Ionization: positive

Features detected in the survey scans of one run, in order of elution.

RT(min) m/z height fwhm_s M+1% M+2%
10.17 112.961 1.5e1 29 - -
10.17 293.889 1.4e1 9 - -
10.17 158.004 1.0e1 22 - -
10.18 128.952 1.1e1 16 - -
10.18 350.255 1.0e1 8 - -
10.18 189.926 9.2e0 8 - -
10.18 118.963 7.1e0 5 - -
10.18 302.849 6.1e0 6 - -
10.18 263.897 6.1e0 11 - -
10.20 111.119 1.1e1 15 - -
10.22 153.128 1.2e1 11 - -
10.22 110.976 1.1e1 10 - -
10.22 252.858 7.6e0 13 - -
10.22 171.150 6.1e0 7 - -
10.22 100.833 5.1e0 9 - -
10.24 253.218 1.8e1 7 - -
10.24 111.518 1.5e1 8 - -
10.24 158.008 1.2e1 8 - -
10.24 121.103 7.1e0 10 - -
10.25 381.260 1.0e1 6 - -
10.25 124.958 9.9e0 9 - -
10.25 100.616 6.1e0 10 - -
10.27 142.996 1.5e1 10 - -
10.27 151.979 4.1e0 11 - -
10.29 184.924 1.6e1 11 - -
10.29 147.956 1.5e1 10 - -
10.29 114.953 1.2e1 11 - -
10.29 107.087 6.1e0 9 - -
10.29 100.085 5.7e0 11 - -
10.29 109.512 5.1e0 7 - -
10.30 102.127 7.3e0 8 - -
10.30 146.960 7.1e0 19 - -
10.30 188.972 6.1e0 6 - -
10.30 268.890 5.1e0 5 - -
10.30 410.792 4.1e0 4 - -
10.32 284.915 1.1e1 9 - -
10.32 183.961 8.1e0 5 - -
10.34 174.957 9.7e0 8 - -
10.34 101.100 8.1e0 8 - -
10.35 179.071 9.1e0 19 - -
10.35 153.124 8.1e0 10 - -
10.35 155.971 5.1e0 8 - -
10.37 108.963 1.3e1 26 - -
10.37 405.751 6.1e0 7 - -
10.39 291.895 1.0e1 9 - -
10.39 518.323 1.0e1 8 - -
10.39 124.960 9.1e0 12 - -
10.39 112.514 6.1e0 14 - -
10.41 189.933 1.0e1 16 - -
10.41 133.931 7.1e0 10 - -
10.42 100.963 1.7e1 7 - -
10.42 130.967 1.2e1 4 - -
10.44 213.146 1.1e1 9 - -
10.47 178.990 1.7e1 7 - -
10.47 245.885 1.4e1 27 - -
10.47 100.260 5.1e0 6 - -
10.49 108.516 1.4e1 33 - -
10.49 482.828 5.1e0 7 - -
10.51 354.294 1.7e1 12 - -
10.51 109.970 1.4e1 55 - -
10.51 441.793 4.1e0 5 - -
10.53 211.433 9.1e0 6 - -
10.53 102.012 7.1e0 19 - -
10.54 156.988 1.4e1 8 - -
10.56 116.968 1.2e1 18 - -
10.58 118.962 9.1e0 13 - -
10.58 126.969 9.1e0 7 - -
10.58 103.965 8.1e0 11 - -
10.59 354.285 1.4e1 5 - -
10.59 153.130 8.1e0 8 - -
10.59 187.982 6.1e0 10 - -
10.61 128.952 1.2e1 15 - -
10.61 101.072 1.2e1 10 - -
10.61 100.399 5.1e0 8 - -
10.63 184.923 1.3e1 8 - -
10.63 158.001 1.2e1 17 - -
10.63 295.891 8.2e0 8 - -
10.63 109.511 7.1e0 10 - -
10.64 149.022 9.1e0 14 - -
10.68 100.961 2.0e1 11 - -
10.68 114.955 1.8e1 16 - -
10.70 284.903 6.1e0 6 - -
10.71 250.868 1.4e1 4 - -
10.71 100.454 5.2e0 6 - -
10.73 181.926 1.5e1 17 - -
10.73 112.958 1.1e1 9 - -
10.75 112.518 1.0e1 14 - -
10.75 100.250 5.1e0 8 - -
10.76 101.073 1.6e1 9 - -
10.78 102.958 7.1e0 13 - -
10.78 106.906 6.1e0 11 - -
10.80 281.051 1.1e1 12 - -
10.80 284.913 9.1e0 5 - -
10.80 110.978 5.1e0 8 - -
10.81 161.969 9.9e0 15 - -
10.83 147.952 1.6e1 15 - -
10.83 119.959 1.2e1 11 - -
10.83 111.520 1.1e1 8 - -
10.83 110.017 4.1e0 8 - -
10.85 250.862 1.4e1 12 - -
